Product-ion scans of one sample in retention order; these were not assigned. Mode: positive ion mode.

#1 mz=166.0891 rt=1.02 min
84.9594 100
120.0824 15
91.0530 11
102.9702 9
103.0563 8
91.9695 7
98.9531 6
111.0433 6
121.0765 6
140.0000 5
121.0613 5
97.0747 5
108.0789 4
93.0409 4
97.9688 4

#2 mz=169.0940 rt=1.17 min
84.9591 100
169.0973 12
89.9385 11
93.0593 11
117.0566 8
127.0440 8
82.0658 7
155.9709 7
122.0573 7
79.0504 5
112.9884 5
137.0518 5
111.0084 5
128.9486 5

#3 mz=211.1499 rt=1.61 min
84.9598 100
98.0585 17
150.9725 16
175.0246 13
168.9716 13
97.0461 12
154.0681 11
125.9862 10
175.0501 10
102.9686 10
171.1101 10
166.1218 10
169.9063 9
114.0931 9
120.9802 8
134.9464 8
170.9146 8
86.0979 7
168.9219 5

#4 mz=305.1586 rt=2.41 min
305.1555 100
204.8774 16
151.0210 15
288.1362 14
84.9598 14
173.0952 14
263.9059 14
260.8429 13
269.9826 12
118.0837 12
188.9692 11
220.8864 11
86.9939 10
233.8761 10
111.0933 10
146.9970 10
184.8806 10
262.9223 10
263.9425 10
219.8916 9
238.9706 9
261.8893 9
303.0567 9
104.9085 8
186.9205 8
148.8955 7
237.9098 7
155.9427 7

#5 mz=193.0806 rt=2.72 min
135.0436 100
107.0483 71
124.0073 12
147.1010 12
78.0431 10
152.9018 9
191.0724 9
136.0477 8
163.0981 8
107.9604 8
120.9947 8
122.9730 8
134.9254 8
191.1610 7
145.0638 7
163.0364 7
102.9418 6
107.9286 6
122.0707 5

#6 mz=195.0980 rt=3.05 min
135.0429 100
107.0486 96
136.0453 22
92.9004 20
172.9938 10
97.9895 10
82.9346 9
154.1378 9
178.8896 9
134.9976 8
152.9321 8
100.0779 8
113.9634 7
180.0982 7
131.9480 7
169.1333 7
117.0353 6
144.9535 6
158.0549 6
137.0462 5

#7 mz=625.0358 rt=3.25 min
622.0286 100
623.0321 17
540.0062 14
558.0187 5
475.9943 4
477.9871 4
393.9719 3

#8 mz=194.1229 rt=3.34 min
135.0439 100
107.0495 36
136.0458 18
158.9372 7
98.9747 6
82.9339 5
83.0141 5
125.9665 5
102.9669 5
107.0104 5
131.0014 5
136.9278 4
173.0422 4
144.9969 4
108.0519 4
109.9248 4
120.9346 4
77.0346 4
149.1050 3
121.0512 3

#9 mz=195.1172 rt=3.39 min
135.0429 100
107.0499 69
149.1081 13
140.0361 12
99.0628 11
102.9649 10
108.9604 10
91.0531 10
141.9690 10
136.0479 9
124.0363 9
174.9902 8
125.9852 8
142.9716 8
149.9606 8
98.9858 8
153.1375 8
86.0936 7
139.0325 6
178.8862 5
153.0627 4

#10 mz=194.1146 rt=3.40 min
135.0448 100
107.0483 68
194.1126 8
124.1119 7
172.9742 6
178.9993 6
166.0174 5
79.0557 5
149.0460 5
150.8933 5
147.0880 4
154.0739 4
85.9650 4
98.0589 4
123.0895 4
149.1091 4
168.9206 4
120.9524 4
84.9588 3
150.0688 3
136.9220 3
77.0384 3

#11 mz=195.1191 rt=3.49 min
135.0426 100
107.0480 49
108.0536 12
195.1196 10
172.9559 9
154.0735 8
171.9581 8
84.9381 8
161.9563 7
122.0574 7
149.9645 6
157.9858 6
185.9879 6
134.9422 6
174.9677 6
109.0505 5
169.1326 5
166.9113 4

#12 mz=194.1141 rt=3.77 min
135.0440 100
107.0489 51
136.0473 26
98.0594 18
84.9586 16
194.1140 15
133.0201 9
86.9448 7
120.9781 7
134.9453 7
97.9928 6
136.9333 6
112.9930 6
108.0524 5
83.0882 5
105.0723 5
150.0616 5
123.0926 5
96.9370 4
177.9574 4
76.9298 4

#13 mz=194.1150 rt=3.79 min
135.0444 100
107.0481 42
194.1165 13
145.9173 11
188.9703 9
108.0554 8
154.0739 8
165.9946 8
82.9312 8
95.0483 8
119.0899 8
145.0788 8
109.9620 7
92.9499 7
156.9698 7
80.9909 7
117.0000 6
118.9101 5
135.0116 5
181.9371 4

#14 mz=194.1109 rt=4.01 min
135.0424 100
107.0491 83
136.0449 17
114.9725 11
88.9523 10
144.9574 9
163.9717 9
159.9582 9
188.0292 8
83.9749 7
136.0915 7
163.0322 7
186.9378 7
119.9595 6
152.9336 6
84.9566 6
168.9802 5
192.1106 5

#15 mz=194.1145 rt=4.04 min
135.0437 100
107.0488 51
132.9267 10
194.1171 10
101.9879 8
158.9286 8
147.0296 7
177.9646 7
112.9806 7
130.0641 6
136.0470 6
137.0705 6
81.0701 6
85.9456 5
102.9454 5
185.0117 5
149.1107 5
120.0572 4
132.0031 4

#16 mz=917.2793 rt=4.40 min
296.2570 100
210.0452 11
285.1946 11
243.9340 10
885.6859 10
874.5003 10
694.8814 9
364.9306 9
578.7842 9
277.1113 9
326.1706 9
845.3522 9
738.8370 8
296.1897 8
297.2628 8
641.8004 8
550.3150 8
558.7897 8
760.8867 8
249.0394 7
464.9806 7
298.0534 7
534.2590 7
568.9065 7
298.2703 7
720.7828 7
726.1584 7
790.7020 7

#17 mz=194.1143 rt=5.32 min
135.0425 100
107.0493 66
150.9743 11
151.0877 10
91.0565 9
98.9863 9
154.9487 9
82.0121 8
110.0830 8
188.9170 7
153.0051 7
136.0543 7
131.9545 6
105.0677 5
131.0003 4

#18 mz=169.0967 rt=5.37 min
84.9597 100
109.0794 15
159.9802 15
96.0785 12
141.0256 11
97.9314 10
80.0502 10
88.9558 10
137.0705 9
150.8955 8

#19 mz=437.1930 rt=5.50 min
437.1977 100
276.9940 18
252.8610 14
233.9890 10
409.1509 10
271.1599 9
400.0852 9
121.0086 9
188.9189 9
292.8729 9
244.0381 8
324.8037 7
195.0999 7
212.0194 7
362.8546 6
194.9361 6
344.9460 6
234.9243 5
267.1174 4

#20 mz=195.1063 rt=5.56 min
135.0434 100
107.0480 82
136.0485 40
95.0483 29
121.0283 22
154.0741 13
91.0561 12
96.0820 11
108.0130 11
79.0578 10
77.0385 8
149.0642 8
98.0571 8
122.0848 8
78.0396 7
85.0647 7
141.1374 7
108.0521 7
165.0335 7
195.1094 6
172.9763 6
82.9802 6
148.0770 6
167.0668 5
154.9706 4

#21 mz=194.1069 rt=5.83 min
135.0433 100
107.0493 24
113.9336 9
147.0940 7
150.0526 7
157.9707 6
108.0515 5
116.9708 5
151.1122 4
154.9434 4

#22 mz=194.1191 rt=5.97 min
135.0443 100
107.0489 40
194.1187 20
137.0395 9
168.9875 8
84.9577 7
131.9486 7
178.1455 7
128.8913 6
84.9352 6
136.9296 6

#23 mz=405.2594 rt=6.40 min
405.2621 100
90.9757 11
120.0038 10
134.0171 9
123.9488 9
200.1054 8
200.9575 8
277.1763 8
290.8537 8
361.2374 8
155.0659 7
233.0494 7
293.1404 7
271.0358 6

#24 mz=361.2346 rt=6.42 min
361.2317 100
90.9742 18
158.9645 11
175.0495 8
230.8662 7
323.0489 7
268.2941 6
227.1396 5
287.8862 5
303.1912 5

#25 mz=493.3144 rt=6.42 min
493.3154 100
184.8940 14
242.8497 8
198.1277 8
281.0997 7
235.0887 6
451.2310 6
157.0673 6
379.1885 6
490.0973 6
447.1017 5
240.9214 5
375.2610 5
193.9866 5
337.1618 5
378.9029 4
300.8835 4

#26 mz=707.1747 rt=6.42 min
707.1687 100
158.9625 22
238.9313 20
478.7763 14
301.1845 14
180.0846 11
120.9858 10
705.0521 10
370.1097 10
159.9644 8
353.0430 8
361.2291 8
378.8762 8
440.8886 8
503.0807 8
242.9412 8
145.0644 7
307.1102 7
390.8029 7
555.8107 7
310.2956 7
432.9390 7
575.3564 7
171.1174 7
689.5361 7
467.2037 6

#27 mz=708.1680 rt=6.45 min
708.1726 100
200.9484 44
239.9673 35
244.9749 34
227.1752 32
310.9261 31
566.9678 30
155.0723 28
180.0821 27
184.8921 26
275.1591 26
329.9926 26
336.9297 25
440.2900 24
128.9523 23
342.9112 23
640.9155 23
446.8275 23
509.1181 23
705.2528 23
187.8931 22
627.0962 22
510.7226 21
435.2454 21
191.1775 20
306.0157 20
316.8829 20
244.9134 19

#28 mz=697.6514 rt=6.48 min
360.3224 100
361.3268 27
90.9769 18
226.9540 15
411.1490 12
594.0103 11
356.0733 11
362.3391 11
165.0157 11
207.0072 11
642.4462 11
274.9500 10
650.4973 10
200.9482 10
312.9865 10
430.8695 10
336.8505 9
345.2386 9
266.1096 9
359.2145 9
425.0163 9
637.3793 8
660.3110 8
219.1775 8
158.9612 7
232.1281 7
365.1178 7
390.4130 7

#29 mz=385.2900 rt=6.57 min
385.2929 100
225.0426 36
383.2783 24
223.0643 21
299.0486 19
207.0336 15
383.4189 12
383.2011 12
81.0666 11
167.0515 11
135.0437 9
184.8889 8
252.1237 8
191.0174 7
284.8049 7
168.9904 7
370.3048 6
95.0837 6
341.2237 6
78.9837 5

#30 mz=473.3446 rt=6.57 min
473.3446 100
200.9556 19
415.3031 13
225.1465 11
289.1000 8
471.3169 8
184.8924 8
137.0933 7
335.8138 7
470.3901 7
336.2489 6
470.4503 6
381.2149 4

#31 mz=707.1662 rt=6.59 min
707.1717 100
200.9524 21
226.9535 8
250.8854 8
232.9125 6
223.0585 6
225.0633 6
152.0558 6
505.1108 6
561.3694 5
413.2683 5
237.1171 5
703.5023 5
294.9348 5
396.8881 5
368.8881 5
544.7063 5
404.9256 4
159.9660 4
519.3546 4
295.9411 4
224.0609 4
500.8664 4
420.8644 4
639.4043 3
362.8428 3
389.9201 3

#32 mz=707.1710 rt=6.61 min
707.1647 100
310.9260 22
226.9526 17
232.9111 14
301.0693 9
372.8076 8
122.9450 8
705.4360 8
219.0341 7
140.0623 7
216.9410 7
301.1812 6
318.8428 6
577.3196 6
123.0786 6
200.9426 6
128.9595 6
342.1144 6
603.1118 6
257.1004 6
475.7411 6
184.8890 6
296.1511 6
256.9449 5
267.0149 5
295.1451 5
668.9855 5
336.9269 5

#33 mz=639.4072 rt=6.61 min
639.4072 100
158.9636 34
200.9500 16
343.9730 13
377.2432 13
125.0559 12
372.1924 12
90.9777 11
227.8711 10
285.0741 10
101.0739 10
336.9336 10
414.7750 9
283.2708 9
525.5002 9
592.2547 9
226.9524 9
559.1654 9
205.0392 8
604.6697 8
294.8633 8
637.1094 7
312.2892 6
392.8011 6
568.4830 6

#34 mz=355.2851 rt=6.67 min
355.2810 100
115.0581 24
78.9841 21
96.9949 19
90.9762 17
101.0368 15
98.0452 13
145.0670 13
99.0610 12
176.0731 11
75.0271 11
119.0510 11
203.0644 11
242.9156 11
170.1485 11
131.0492 10
107.0117 10
111.1157 9
90.0078 9
164.1058 9
133.0682 8
218.9173 8
311.2034 8
227.1876 8
97.1007 8
123.1196 7
184.8871 7
226.9403 7

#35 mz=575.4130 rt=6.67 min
575.4149 100
200.9501 15
573.4071 14
437.1960 13
373.1976 11
346.7911 10
250.1810 9
472.8259 7
390.8558 7
462.9814 7
102.1260 7
305.2753 7
419.2150 6
515.2471 6
352.9151 5
128.9536 4
322.1911 4

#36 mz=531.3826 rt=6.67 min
531.3847 100
123.1188 11
529.3603 11
158.9707 9
236.9415 8
90.9766 7
240.1188 7
226.9466 5
425.2582 5
200.9493 5
258.1512 5
473.3385 5
491.2784 5
261.2194 5
421.1964 5
350.9486 5
514.3341 4

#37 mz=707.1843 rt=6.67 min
200.9545 100
226.9547 57
224.7552 36
528.4423 31
437.1874 28
480.0645 27
482.7418 27
565.2580 27
431.9137 26
539.2764 26
230.9611 25
242.9365 25
320.8622 25
342.8006 25
362.9192 25
528.7833 23
599.2785 22
301.0096 21
435.1100 21
355.0282 20
603.7382 20
589.9320 18
568.6364 17
370.8770 16
437.7759 16
442.8925 15
641.8525 15

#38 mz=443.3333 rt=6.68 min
443.3325 100
440.3536 6
441.3268 6
378.2461 5
379.2433 5
128.9523 4
140.0671 4
270.1591 3
310.1885 3
185.8861 2
408.3907 2

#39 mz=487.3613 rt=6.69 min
487.3584 100
228.2308 19
283.2697 9
484.4667 8
226.8793 4
255.2271 4
257.2676 4
284.8227 4
200.2054 4
485.4776 3
289.2183 3
184.8817 3
319.1310 3
256.2694 3
284.2735 3
321.2350 3
88.0766 2
91.9780 2
264.9059 2
226.9499 2
278.1805 2
128.9523 2
441.1815 2
263.0650 2
229.2340 2
216.9290 2
221.9231 2
244.8429 2

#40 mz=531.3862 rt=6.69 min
531.3872 100
158.9634 12
184.8865 8
226.8833 6
162.9717 6
431.2101 5
145.0239 5
529.3882 4
128.9577 4
185.8828 4
82.9430 4
224.8819 4
303.0723 4
135.0036 4
459.2426 3
151.0710 3
146.9303 2

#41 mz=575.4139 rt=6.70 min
575.4089 100
200.9500 13
184.8901 11
174.9596 7
254.9875 6
320.8617 6
573.4394 5
218.9630 5
515.3727 5
83.0620 5
275.1312 5
91.0540 4
515.2952 4
242.8458 3
348.7899 3
436.3024 3
300.1901 3

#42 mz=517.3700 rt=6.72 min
517.3657 100
184.8892 16
501.3624 12
185.8871 11
213.9233 11
315.1963 11
144.1007 10
170.0919 10
262.8540 10
271.8839 10
316.1967 8
313.3018 8
258.2709 7
331.2225 7
253.1114 7
356.2828 7
224.8842 7
210.0816 6
283.2567 6
336.9261 6
473.2877 5

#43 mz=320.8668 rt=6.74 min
184.8880 100
289.1174 10
302.1453 10
318.3054 7
256.2633 7
264.1682 7
81.0704 6
267.1188 5
319.2299 5

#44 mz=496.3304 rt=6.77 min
226.9514 100
158.9640 82
90.9753 41
496.3253 41
359.2231 17
226.8734 16
358.1576 12
493.2329 12
268.3145 11
449.2838 11
83.0601 11
91.9828 11
162.9040 11
334.8860 10
227.9512 10
159.9668 10
302.8651 10
163.1462 9
358.2466 9
493.3355 9
354.9753 9
425.1213 9
326.1494 9
431.0961 9
377.2700 8
371.1469 7
367.1780 7
420.0095 7

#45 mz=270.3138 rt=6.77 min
186.2227 100
136.1005 36
88.0742 28
187.2223 25
256.2613 22
93.0700 18
254.1270 18
213.1112 17
211.0979 16

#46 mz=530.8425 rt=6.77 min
158.9650 100
226.9556 51
90.9791 48
474.7812 36
330.9013 29
510.5167 26
256.2744 24
284.2904 24
102.0899 23
200.9491 23
275.9306 22
402.0674 22
185.8777 21
190.9224 21
346.7894 21
227.9509 19
252.8791 19
474.3517 19
329.0403 18
392.2878 18
284.8192 18
401.1651 18
207.0175 17
321.2311 16
269.8628 15
324.9892 15
495.2507 14
161.0142 12

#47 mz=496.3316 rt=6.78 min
226.9516 100
90.9769 97
158.9654 60
496.3280 44
83.0596 18
109.1089 14
174.9537 12
344.9672 11
101.0561 10
292.2280 10
493.2203 9
245.8460 9
312.8248 9
209.0946 9
405.3762 8
213.2333 8
357.2295 8
438.2802 8
212.2328 8
494.5295 8
82.9445 8
190.9719 8
165.0102 7
207.1031 7
226.8794 7
419.3214 7
493.3851 7
269.9790 7

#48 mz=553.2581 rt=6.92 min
553.2552 100
550.6307 26
551.3564 12
251.1308 11
455.3141 10
421.1908 8
551.6389 8
82.9420 8
419.1647 7
299.3565 7
90.9793 6
277.1440 6
425.2079 6
420.1519 5
216.9224 5
523.2477 5
350.8087 5
420.1895 5
527.3655 4
381.3214 4
417.2272 4
302.8247 4
159.0521 3
281.2817 3
535.5253 3

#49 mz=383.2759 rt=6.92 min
383.2785 100
267.1534 10
111.0806 9
85.0079 9
273.1013 9
80.9489 8
224.8767 8
184.8886 8
177.0486 8
197.1145 5
364.3426 4

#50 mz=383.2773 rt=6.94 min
383.2744 100
90.9764 15
182.8829 11
305.0761 9
216.9156 9
367.1789 8
82.9439 8
296.3220 8
323.1382 7
179.1040 7
268.0547 6
344.3480 5
184.8828 5

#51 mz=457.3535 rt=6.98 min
457.3511 100
184.8873 60
322.9716 16
440.3549 9
379.3460 8
417.1940 7
394.2237 7
121.1010 7
417.0201 7
252.8582 6
227.2020 6
315.1587 6
185.8873 6
277.0710 5
393.0597 5
235.1261 5
257.2642 5
400.2863 5
382.7000 4
295.1255 4
319.0702 4
330.1360 4
437.2554 4

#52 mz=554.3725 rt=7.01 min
554.3702 100
158.9654 43
551.6397 30
226.9472 28
284.8320 17
299.1210 15
552.3762 15
90.9767 13
354.9726 13
216.9163 12
120.9883 11
243.0952 11
256.2628 10
551.3545 10
163.0715 10
200.9432 10
374.9092 10
311.2999 9
419.1893 9
80.9467 9
485.2831 9
95.0842 9
455.2209 9
297.2172 8
519.3207 8
419.5018 8
286.0668 8
357.1456 8

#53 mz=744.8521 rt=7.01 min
200.9520 100
336.9292 31
320.8658 24
404.9116 17
90.9758 14
226.9464 13
472.9006 12
336.8498 12
227.9513 10
499.1660 8
515.0809 8
158.9605 8
190.9688 7
516.3312 7
344.7985 6
374.1648 6
446.7664 6
585.4067 6
239.9617 6
406.9260 6
477.1661 6
607.3607 6
326.8188 6
372.1547 6
563.2121 6
204.0621 6
337.0174 6
688.8494 6

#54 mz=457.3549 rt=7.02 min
457.3508 100
184.8897 51
229.1069 11
455.2841 10
149.0952 9
181.1004 9
418.2944 8
175.1498 7
200.2033 7
182.8919 7
211.0695 6
316.1597 6
116.9914 6
128.9507 6
454.2428 6
162.9419 6
184.9789 6
454.5177 6
442.4424 5
399.1930 4
310.1923 4

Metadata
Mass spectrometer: maXis
Sample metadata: run type: pooled QC; method: polar C18 reverse phase, positive ESI, maXis Q-ToF
Project: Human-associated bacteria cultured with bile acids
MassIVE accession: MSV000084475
